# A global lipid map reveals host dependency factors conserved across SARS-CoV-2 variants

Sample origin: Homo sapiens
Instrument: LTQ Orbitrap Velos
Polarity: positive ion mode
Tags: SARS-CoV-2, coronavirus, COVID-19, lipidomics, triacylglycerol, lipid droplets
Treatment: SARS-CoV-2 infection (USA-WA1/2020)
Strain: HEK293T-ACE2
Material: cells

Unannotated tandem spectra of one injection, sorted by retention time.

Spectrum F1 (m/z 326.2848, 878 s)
x = np.array([163.1794,200.1177,213.2527,214.1555,266.2357,267.1481,284.3187,307.3261,308.2704,309.1747])
abundance = np.array([17,15,15,16,16,30,27,16,100,87])

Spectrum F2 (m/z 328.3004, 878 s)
x = np.array([327.2887,327.3398,327.3814,328.1148,328.1758,328.2073,328.2427,328.2695,328.3007,328.3719])
abundance = np.array([30,1,5,1,2,12,1,1,100,1])

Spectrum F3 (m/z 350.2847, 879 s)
x = np.array([133.1044,171.1206,218.1575,350.2852])
abundance = np.array([1,10,1,100])

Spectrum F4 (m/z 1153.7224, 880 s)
x = np.array([815.4357,853.9287,893.6433,1017.2752,1018.0845,1033.3154,1038.9971,1047.5771,1095.4371,1096.2229])
abundance = np.array([24,100,17,35,32,17,47,16,27,22])

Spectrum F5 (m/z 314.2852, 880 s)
x = np.array([313.2740,313.3288,313.3653,314.0168,314.0990,314.1603,314.1927,314.2855,314.3198,314.3316])
abundance = np.array([6,2,1,1,2,1,12,100,1,2])

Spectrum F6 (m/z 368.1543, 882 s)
x = np.array([199.9665])
abundance = np.array([100])

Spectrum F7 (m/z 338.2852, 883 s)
x = np.array([97.1010,256.2643,303.3071,321.3169,338.2855])
abundance = np.array([1,1,1,2,100])

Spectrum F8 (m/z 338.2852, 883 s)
x = np.array([135.1491,212.2300,226.2836,240.2997,254.2343,256.2464,268.1396,282.3420,303.2665,321.3434])
abundance = np.array([4,4,5,5,3,15,7,5,53,100])

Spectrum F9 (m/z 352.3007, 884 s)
x = np.array([351.2889,351.3361,352.2140,352.2686,352.3009])
abundance = np.array([15,1,5,2,100])

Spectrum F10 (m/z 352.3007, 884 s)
x = np.array([171.1716,172.1352,173.1389,204.1575,218.1592,219.1884,220.2633,282.3279,334.2601,335.3784])
abundance = np.array([42,19,49,22,36,61,26,18,100,28])

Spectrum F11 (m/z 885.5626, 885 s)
x = np.array([583.3840,625.5325,643.3265,699.5320,700.5629,741.4006,787.5408,849.6210,867.4493,872.9926])
abundance = np.array([10,19,6,13,100,5,6,6,10,5])

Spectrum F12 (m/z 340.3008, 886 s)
x = np.array([339.2004,339.2891,339.3433,340.2083,340.3011,340.3337,340.3525,340.3795,340.3977])
abundance = np.array([1,24,2,6,100,1,2,1,1])

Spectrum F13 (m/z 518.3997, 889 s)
x = np.array([253.2492,279.2559,347.1810,350.2560,351.4156,352.2992,420.2682,460.6644,500.6001,501.3096])
abundance = np.array([65,29,28,42,100,25,29,33,56,51])

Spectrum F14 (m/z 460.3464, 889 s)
x = np.array([132.0754,158.0560,259.2411,345.2645,364.3431,368.3411,404.3589,418.7335,442.1878,443.1397])
abundance = np.array([46,38,50,89,80,49,75,81,54,100])

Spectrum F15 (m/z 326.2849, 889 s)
x = np.array([325.2732,326.1006,326.1921,326.2856,326.3363,326.3781])
abundance = np.array([8,1,5,100,5,19])

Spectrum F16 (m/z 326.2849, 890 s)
x = np.array([168.1228,186.2127,194.0572,221.1626,268.1735,270.1251,281.3279,283.2551,308.3220,309.1161])
abundance = np.array([24,27,21,26,16,23,19,21,79,100])

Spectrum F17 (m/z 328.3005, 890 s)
x = np.array([327.1962,327.2891,327.3410,327.3817,328.1174,328.1765,328.2076,328.2429,328.2703,328.3011])
abundance = np.array([1,24,1,5,1,2,10,1,1,100])

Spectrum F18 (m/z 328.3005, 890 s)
x = np.array([117.0497,123.1253,173.2200,194.1518,234.1318,268.2439,286.3031,293.3550,310.3378,311.3058])
abundance = np.array([22,11,13,12,11,11,30,10,49,100])

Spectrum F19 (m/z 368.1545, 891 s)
x = np.array([199.9667])
abundance = np.array([100])

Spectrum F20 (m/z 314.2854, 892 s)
x = np.array([313.2736,313.3310,313.3679,314.0169,314.0989,314.1924,314.2304,314.2853,314.3247,314.3395])
abundance = np.array([7,2,1,1,3,13,1,100,1,1])

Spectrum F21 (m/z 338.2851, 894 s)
x = np.array([111.1169,114.0915,256.2648,303.3062,321.3170,338.2860])
abundance = np.array([1,1,1,1,2,100])

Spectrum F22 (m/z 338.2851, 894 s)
x = np.array([111.0646,212.2096,226.1741,240.2467,254.2862,256.2452,296.3104,303.2968,320.3188,321.2780])
abundance = np.array([4,5,4,4,5,11,4,41,4,100])

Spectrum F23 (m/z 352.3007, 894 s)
x = np.array([171.1205,352.3013])
abundance = np.array([1,100])

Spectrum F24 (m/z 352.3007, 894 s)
x = np.array([146.1148,171.1268,173.1779,218.1664,219.2537,220.1340,256.1815,310.6660,334.3960,335.3421])
abundance = np.array([13,29,30,32,43,25,28,15,94,100])

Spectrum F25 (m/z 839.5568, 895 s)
x = np.array([344.2776,490.4734,745.1785,752.7761,755.6627,780.7252,781.6310,789.5861,795.6632,821.5405])
abundance = np.array([50,37,53,50,38,100,47,41,43,45])

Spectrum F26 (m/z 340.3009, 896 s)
x = np.array([339.1979,339.2888,339.3415,340.2079,340.2385,340.3010,340.3614])
abundance = np.array([1,20,1,6,1,100,1])

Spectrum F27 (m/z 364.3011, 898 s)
x = np.array([363.2885,364.1101,364.2154,364.3010,364.3585,364.3895])
abundance = np.array([19,1,4,100,9,1])

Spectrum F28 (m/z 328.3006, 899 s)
x = np.array([327.1959,327.2891,327.3401,327.3820,328.0827,328.1155,328.1763,328.2073,328.3011,328.3727])
abundance = np.array([1,22,1,4,1,1,2,10,100,1])

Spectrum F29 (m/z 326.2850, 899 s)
x = np.array([325.2733,326.1047,326.1921,326.2855,326.3140,326.3355,326.3787])
abundance = np.array([9,1,6,100,1,4,22])

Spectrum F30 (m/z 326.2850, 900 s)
x = np.array([122.1052,173.1301,221.1738,227.2201,253.1531,267.3096,270.2891,284.3461,308.3409,309.1577])
abundance = np.array([9,9,12,11,16,54,18,65,100,100])

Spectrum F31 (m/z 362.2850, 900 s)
x = np.array([361.2733,361.3668,362.2022,362.2530,362.2856,362.3362,362.3513,362.3750])
abundance = np.array([13,1,3,3,100,1,1,1])

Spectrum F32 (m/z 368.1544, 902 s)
x = np.array([199.9666,285.2989,368.1509])
abundance = np.array([100,3,1])

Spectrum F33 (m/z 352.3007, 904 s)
x = np.array([351.2890,351.3337,352.2065,352.3011,352.3354,352.3553,352.3795])
abundance = np.array([12,1,3,100,1,2,1])

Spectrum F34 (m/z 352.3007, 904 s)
x = np.array([171.1443,172.0679,173.0354,214.0188,218.0931,220.1453,270.2901,310.9598,334.0669,335.3132])
abundance = np.array([43,29,48,20,100,28,20,23,67,73])

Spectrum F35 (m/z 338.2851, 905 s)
x = np.array([111.1170,256.2646,303.3053,321.3173,338.2856])
abundance = np.array([1,1,1,1,100])

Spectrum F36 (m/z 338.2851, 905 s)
x = np.array([97.1207,149.1363,184.2289,209.1146,212.2513,282.2431,296.2419,303.3255,320.3243,321.3117])
abundance = np.array([4,5,6,3,3,4,3,51,4,100])

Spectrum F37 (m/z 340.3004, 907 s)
x = np.array([339.1986,339.2893,339.3499,340.2081,340.3010,340.3349,340.3523,340.3748,340.3976])
abundance = np.array([1,18,2,5,100,2,3,1,1])

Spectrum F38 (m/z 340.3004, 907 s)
x = np.array([137.1644,149.1562,151.1428,179.1022,233.2374,256.2839,280.2129,298.2394,308.1219,323.2600])
abundance = np.array([15,26,21,23,16,25,24,18,17,100])

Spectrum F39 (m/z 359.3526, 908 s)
x = np.array([89.0072,97.1148,107.0039,111.1138,183.1926,267.1727,275.1064,297.2693,341.1564,342.1244])
abundance = np.array([29,2,100,2,2,2,2,7,11,1])

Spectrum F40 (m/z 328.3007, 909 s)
x = np.array([327.1962,327.2891,327.3475,327.3845,328.1158,328.1767,328.2074,328.2439,328.2699,328.3010])
abundance = np.array([1,17,4,4,1,2,9,1,1,100])

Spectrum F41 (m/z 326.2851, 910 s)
x = np.array([325.2733,326.1014,326.1924,326.2856,326.3415,326.3784])
abundance = np.array([9,1,7,100,25,23])

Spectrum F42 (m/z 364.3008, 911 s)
x = np.array([363.2888,364.2137,364.3012,364.3583,364.3901])
abundance = np.array([18,4,100,7,1])

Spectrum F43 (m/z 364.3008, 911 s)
x = np.array([210.2134,224.1169,238.2394,247.1733,271.1348,282.3405,290.2652,308.2165,346.3207,347.3051])
abundance = np.array([22,22,23,25,29,69,100,41,64,58])

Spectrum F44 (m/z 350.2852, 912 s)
x = np.array([143.0889,171.1208,218.1576,350.2856])
abundance = np.array([1,10,1,100])

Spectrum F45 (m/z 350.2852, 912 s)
x = np.array([115.0962,144.1907,171.0721,218.1389,238.2555,266.2785,294.2986,308.2573,332.2970,333.3722])
abundance = np.array([4,6,100,88,6,7,8,3,13,9])

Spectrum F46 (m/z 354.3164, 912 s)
x = np.array([353.3045,353.3393,353.3470,354.1866,354.2251,354.3165,354.3726])
abundance = np.array([33,1,1,1,11,100,7])

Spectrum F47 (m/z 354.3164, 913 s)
x = np.array([103.1043,172.0837,175.0703,222.2094,280.1557,293.9148,309.3723,312.2944,336.2435,337.1924])
abundance = np.array([83,22,30,18,34,17,43,20,100,52])

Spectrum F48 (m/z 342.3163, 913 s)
x = np.array([341.3045,341.3352,341.3635,342.0478,342.1328,342.2230,342.3165,342.3495,342.3765,342.3951])
abundance = np.array([48,1,1,1,1,23,100,1,1,1])

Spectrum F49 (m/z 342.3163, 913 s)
x = np.array([201.2558,239.2013,249.2615,268.3193,282.3109,285.1682,286.3144,324.3423,325.2440,333.8560])
abundance = np.array([18,22,25,23,20,20,38,80,100,34])

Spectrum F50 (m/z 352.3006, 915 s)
x = np.array([351.2888,351.3350,352.2148,352.3011,352.3640,352.3788])
abundance = np.array([11,1,4,100,1,1])

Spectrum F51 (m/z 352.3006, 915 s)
x = np.array([145.1246,171.1368,172.0600,173.1129,218.1248,219.1983,220.1753,296.3611,334.3227,335.2824])
abundance = np.array([20,50,25,49,63,30,52,40,100,72])

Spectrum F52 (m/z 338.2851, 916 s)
x = np.array([256.2664,303.3072,321.3181,338.2859])
abundance = np.array([1,1,1,100])

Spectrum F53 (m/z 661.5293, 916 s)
x = np.array([184.0196,353.3380,643.5018])
abundance = np.array([100,2,8])

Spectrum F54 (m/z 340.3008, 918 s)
x = np.array([339.1977,339.2890,339.3421,340.2083,340.3011,340.3337,340.3604,340.3741,340.3907])
abundance = np.array([1,16,1,4,100,1,2,1,1])

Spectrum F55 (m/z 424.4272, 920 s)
x = np.array([94.8783,105.0702,130.9909,204.9118,251.1440,301.1618,306.0006,309.9684,318.7091,329.1921])
abundance = np.array([3,100,3,3,6,5,3,4,3,8])

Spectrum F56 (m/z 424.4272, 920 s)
x = np.array([105.1368,131.1146,209.2194,225.2001,258.0365,301.1882,329.1981,350.2988,406.4741,407.3844])
abundance = np.array([12,5,2,32,1,100,8,2,5,12])

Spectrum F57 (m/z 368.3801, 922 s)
x = np.array([284.2959,285.2992,286.3023,368.3801])
abundance = np.array([31,100,12,81])

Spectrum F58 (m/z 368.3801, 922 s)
x = np.array([100.0883,101.0423,152.1268,166.2173,195.1852,200.0130,267.2663,286.2891])
abundance = np.array([2,1,1,2,2,3,20,100])

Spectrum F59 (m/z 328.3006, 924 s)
x = np.array([327.2888,327.3825,328.0831,328.1100,328.1768,328.2074,328.2672,328.3008,328.3823])
abundance = np.array([15,4,1,1,1,8,2,100,1])

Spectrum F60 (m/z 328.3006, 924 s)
x = np.array([223.1050,244.1870,251.0037,253.0345,254.3038,268.2424,283.3316,286.0963,310.3126,311.2195])
abundance = np.array([28,19,26,42,35,47,18,48,87,100])
